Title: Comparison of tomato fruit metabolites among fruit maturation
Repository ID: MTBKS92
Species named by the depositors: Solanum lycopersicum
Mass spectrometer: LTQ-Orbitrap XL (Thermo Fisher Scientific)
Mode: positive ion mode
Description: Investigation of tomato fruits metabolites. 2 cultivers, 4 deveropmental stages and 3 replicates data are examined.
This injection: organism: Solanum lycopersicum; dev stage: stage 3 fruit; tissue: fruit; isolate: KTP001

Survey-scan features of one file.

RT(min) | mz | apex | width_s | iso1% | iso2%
50.98 | 149.023 | 6.4e4 | 53 | - | -
50.98 | 205.086 | 5.5e4 | 21 | - | -
51.01 | 578.128 | 4.3e4 | 19 | - | -
51.07 | 280.263 | 8.1e4 | 17 | 25 | -
51.10 | 199.303 | 5.6e4 | 21 | - | -
51.20 | 578.386 | 3.4e4 | 29 | - | -
51.23 | 199.305 | 7.2e4 | 30 | - | -
51.23 | 327.095 | 4.8e4 | 11 | - | -
51.23 | 578.271 | 3.6e4 | 17 | - | -
51.26 | 171.149 | 2.6e5 | 876 | - | -
51.26 | 389.112 | 8.0e4 | 19 | 29 | 16
51.26 | 297.082 | 7.0e4 | 19 | - | -
51.42 | 327.081 | 4.4e4 | 9 | - | -
51.42 | 235.189 | 4.3e4 | 28 | - | -
51.42 | 578.196 | 3.6e4 | 30 | - | -
51.55 | 540.613 | 3.5e4 | 13 | 70 | -
51.61 | 199.309 | 6.4e4 | 13 | - | -
51.61 | 818.914 | 3.7e4 | 11 | - | -
51.64 | 327.090 | 4.2e4 | 9 | - | -
51.67 | 267.159 | 4.2e4 | 115 | - | -
51.70 | 327.103 | 5.5e4 | 22 | - | -
51.70 | 235.169 | 4.1e4 | 25 | - | -
51.80 | 235.175 | 5.8e4 | 11 | - | -
51.89 | 309.988 | 3.6e4 | 13 | - | -
51.95 | 578.178 | 3.9e4 | 26 | - | -
51.95 | 578.147 | 3.4e4 | 21 | - | -
51.98 | 327.081 | 4.0e4 | 11 | - | -
51.98 | 578.211 | 3.5e4 | 26 | - | -
52.07 | 327.091 | 5.3e4 | 11 | - | -
52.07 | 578.188 | 3.5e4 | 24 | - | -
52.10 | 327.095 | 6.5e4 | 11 | - | -
52.10 | 199.305 | 6.2e4 | 22 | - | -
52.19 | 393.240 | 3.7e4 | 24 | - | -
52.29 | 327.107 | 5.4e4 | 20 | - | -
52.32 | 199.305 | 8.4e4 | 24 | - | -
52.32 | 179.107 | 4.8e4 | 41 | - | -
52.32 | 578.379 | 3.8e4 | 8 | - | -
52.35 | 578.500 | 3.7e4 | 17 | - | -
52.48 | 577.897 | 3.5e4 | 13 | - | -
52.51 | 327.083 | 4.6e4 | 13 | - | -
52.51 | 577.985 | 3.8e4 | 12 | - | -
52.57 | 578.012 | 3.5e4 | 11 | - | -
52.60 | 327.098 | 4.8e4 | 11 | - | -
52.64 | 733.550 | 5.1e4 | 36 | - | -
52.64 | 110.060 | 4.3e4 | 26 | - | -
52.64 | 578.135 | 3.7e4 | 19 | - | -
52.64 | 124.039 | 3.6e4 | 15 | - | -
52.70 | 327.088 | 6.5e4 | 21 | - | -
52.70 | 578.368 | 4.9e4 | 9 | - | -
52.73 | 578.471 | 3.5e4 | 6 | - | -
52.76 | 732.547 | 1.4e5 | 34 | - | -
52.76 | 102.055 | 1.1e5 | 199 | - | -
52.76 | 776.573 | 4.8e4 | 32 | - | -
52.79 | 688.521 | 1.8e5 | 38 | 45 | 10
52.79 | 327.079 | 5.0e4 | 25 | - | -
52.86 | 327.067 | 6.4e4 | 7 | - | -
52.86 | 578.164 | 4.1e4 | 34 | - | -
52.89 | 600.468 | 3.0e5 | 38 | 33 | -
52.89 | 644.494 | 2.6e5 | 34 | 40 | 8
52.89 | 336.311 | 4.9e4 | 38 | - | -
52.89 | 578.192 | 3.4e4 | 11 | - | -
52.92 | 151.097 | 6.7e4 | 47 | - | -
52.95 | 327.071 | 5.7e4 | 11 | - | -
52.95 | 578.144 | 3.7e4 | 53 | - | -
52.95 | 578.219 | 3.4e4 | 15 | - | -
52.98 | 556.442 | 2.9e5 | 40 | 34 | -
52.98 | 380.337 | 7.6e4 | 47 | - | -
53.01 | 407.337 | 6.0e4 | 42 | 31 | -
53.01 | 195.123 | 5.1e4 | 51 | - | -
53.04 | 468.389 | 2.8e5 | 40 | 26 | -
53.08 | 818.412 | 3.4e4 | 15 | - | -
53.14 | 424.363 | 1.7e5 | 44 | 25 | -
53.14 | 363.310 | 1.2e5 | 44 | - | -
53.14 | 319.284 | 6.7e4 | 45 | - | -
53.14 | 578.111 | 3.7e4 | 11 | - | -
53.17 | 327.092 | 5.7e4 | 15 | - | -
53.24 | 235.175 | 6.8e4 | 42 | - | -
53.24 | 360.362 | 3.7e4 | 15 | - | -
53.27 | 578.057 | 3.6e4 | 17 | - | -
53.30 | 199.307 | 6.7e4 | 15 | - | -
53.36 | 327.088 | 5.2e4 | 13 | - | -
53.43 | 199.311 | 7.2e4 | 8 | - | -
53.43 | 578.187 | 5.2e4 | 25 | - | -
53.43 | 130.526 | 5.2e4 | 42 | - | -
53.46 | 273.170 | 3.4e4 | 13 | - | -
53.49 | 199.313 | 5.8e4 | 13 | - | -
53.52 | 199.309 | 8.8e4 | 13 | - | -
53.52 | 104.107 | 5.2e4 | 11 | - | -
53.52 | 578.275 | 4.9e4 | 13 | - | -
53.52 | 578.213 | 4.2e4 | 27 | - | -
53.52 | 578.137 | 4.2e4 | 15 | - | -
53.52 | 578.237 | 3.8e4 | 17 | - | -
53.52 | 198.504 | 3.7e4 | 11 | - | -
53.52 | 457.075 | 3.7e4 | 21 | - | -
53.58 | 327.095 | 3.7e4 | 23 | - | -
53.58 | 578.166 | 3.5e4 | 13 | - | -
53.65 | 199.306 | 6.8e4 | 15 | - | -
53.68 | 199.304 | 6.5e4 | 11 | - | -
53.68 | 327.103 | 3.7e4 | 10 | - | -
53.71 | 110.020 | 4.5e4 | 21 | - | -
53.74 | 235.175 | 4.8e4 | 13 | - | -
53.84 | 284.018 | 6.5e4 | 319 | - | -
53.87 | 578.060 | 3.5e4 | 13 | - | -
53.90 | 271.154 | 3.9e4 | 24 | - | -
53.90 | 111.020 | 3.5e4 | 53 | - | -
53.96 | 578.246 | 4.2e4 | 36 | - | -
53.99 | 199.309 | 7.5e4 | 13 | - | -
54.05 | 327.127 | 6.3e4 | 20 | - | -
54.05 | 578.267 | 5.5e4 | 14 | - | -
54.05 | 190.044 | 3.5e4 | 30 | - | -
54.08 | 190.056 | 3.9e4 | 49 | - | -
54.14 | 513.419 | 4.0e4 | 27 | - | -
54.17 | 235.185 | 7.8e4 | 29 | - | -
54.17 | 282.021 | 7.5e4 | 120 | - | -
54.17 | 235.176 | 6.4e4 | 19 | - | -
54.17 | 219.211 | 5.6e4 | 18 | - | -
54.20 | 237.221 | 6.9e4 | 16 | 17 | -
54.23 | 123.080 | 1.4e5 | 2026 | - | -
54.26 | 468.389 | 1.5e5 | 29 | 37 | -
54.26 | 425.366 | 3.8e4 | 20 | - | -
54.31 | 407.337 | 6.5e4 | 23 | - | -
54.31 | 578.226 | 4.8e4 | 5 | - | -
54.31 | 192.066 | 4.8e4 | 14 | - | -
54.34 | 319.284 | 1.5e5 | 28 | 17 | -
54.37 | 424.363 | 1.3e5 | 31 | - | -
54.37 | 199.307 | 6.7e4 | 27 | - | -
54.37 | 327.126 | 4.7e4 | 7 | - | -
54.41 | 363.310 | 1.6e5 | 28 | 22 | -
54.41 | 380.337 | 8.4e4 | 28 | 22 | -
54.41 | 336.311 | 7.8e4 | 26 | 14 | -
54.41 | 327.121 | 6.2e4 | 29 | - | -
54.41 | 578.447 | 4.7e4 | 7 | - | -
54.47 | 275.258 | 5.3e4 | 24 | 22 | -
54.50 | 327.114 | 5.9e4 | 15 | - | -
54.50 | 199.304 | 5.8e4 | 24 | - | -
54.56 | 235.176 | 5.4e4 | 15 | - | -
54.56 | 540.947 | 3.6e4 | 25 | - | -
54.60 | 578.230 | 3.9e4 | 19 | - | -
54.66 | 242.248 | 6.7e4 | 25 | 25 | -
54.69 | 578.257 | 3.5e4 | 21 | - | -
54.75 | 327.101 | 5.0e4 | 21 | - | -
54.85 | 327.271 | 3.9e4 | 60 | - | -
54.91 | 235.174 | 5.1e4 | 27 | - | -
55.07 | 327.109 | 5.5e4 | 19 | - | -
55.07 | 578.516 | 3.5e4 | 8 | - | -
55.16 | 195.088 | 1.3e5 | 21 | - | -
55.20 | 273.076 | 3.8e4 | 199 | - | -
55.23 | 254.248 | 1.9e5 | 19 | - | -
55.26 | 578.344 | 4.0e4 | 42 | - | -
55.32 | 199.305 | 7.3e4 | 40 | - | -
55.35 | 327.115 | 7.4e4 | 6 | - | -
55.35 | 578.260 | 3.9e4 | 11 | - | -
55.35 | 578.221 | 3.8e4 | 11 | - | -
55.35 | 578.232 | 3.4e4 | 13 | - | -
55.42 | 578.402 | 4.3e4 | 15 | - | -
55.42 | 578.413 | 4.2e4 | 27 | - | -
55.45 | 235.176 | 7.2e4 | 15 | - | -
55.48 | 578.438 | 3.6e4 | 23 | - | -
55.57 | 327.125 | 4.2e4 | 17 | - | -
55.61 | 504.324 | 6.6e4 | 24 | 28 | -
55.64 | 791.592 | 5.4e4 | 47 | 29 | -
55.70 | 235.186 | 6.1e4 | 13 | - | -
55.70 | 487.297 | 6.0e4 | 22 | - | -
55.70 | 608.268 | 5.6e4 | 99 | - | -
55.70 | 578.273 | 4.0e4 | 29 | - | -
55.73 | 747.566 | 1.2e5 | 49 | 23 | -
55.73 | 199.307 | 7.4e4 | 34 | - | -
55.73 | 327.134 | 6.6e4 | 23 | - | -
55.73 | 578.350 | 4.7e4 | 30 | - | -
55.73 | 104.107 | 3.6e4 | 17 | - | -
55.76 | 235.177 | 9.4e4 | 15 | - | -
55.79 | 578.313 | 3.4e4 | 18 | - | -
55.82 | 242.248 | 4.9e4 | 21 | - | -
55.82 | 578.159 | 3.9e4 | 18 | - | -
55.88 | 327.140 | 6.0e4 | 11 | - | -
55.88 | 235.169 | 4.4e4 | 7 | - | -
55.88 | 171.102 | 4.3e4 | 514 | - | -
55.91 | 790.589 | 1.4e5 | 46 | - | -
55.91 | 113.964 | 6.7e4 | 615 | - | -
55.94 | 336.326 | 1.2e5 | 30 | 16 | -
56.02 | 746.562 | 2.9e5 | 47 | - | -
56.05 | 327.126 | 5.0e4 | 14 | - | -
56.05 | 685.510 | 4.5e4 | 30 | - | -
56.08 | 660.516 | 5.3e4 | 46 | - | -
56.14 | 641.483 | 5.4e4 | 44 | - | -
56.20 | 199.308 | 5.9e4 | 32 | - | -
56.20 | 403.233 | 5.6e4 | 21 | - | -
56.20 | 578.316 | 4.9e4 | 14 | - | -
56.26 | 327.201 | 4.6e4 | 46 | - | -
56.26 | 327.136 | 3.5e4 | 12 | - | -
56.29 | 597.457 | 6.0e4 | 42 | 42 | -
56.35 | 578.105 | 4.2e4 | 31 | - | -
56.40 | 195.123 | 1.1e5 | 57 | - | -
56.40 | 327.152 | 5.7e4 | 12 | - | -
56.46 | 509.405 | 6.7e4 | 48 | 43 | -
56.46 | 577.999 | 3.7e4 | 22 | - | -
56.49 | 199.310 | 7.9e4 | 21 | - | -
56.49 | 553.431 | 6.2e4 | 52 | - | -
56.49 | 578.171 | 5.0e4 | 14 | - | -
56.49 | 327.144 | 4.8e4 | 59 | - | -
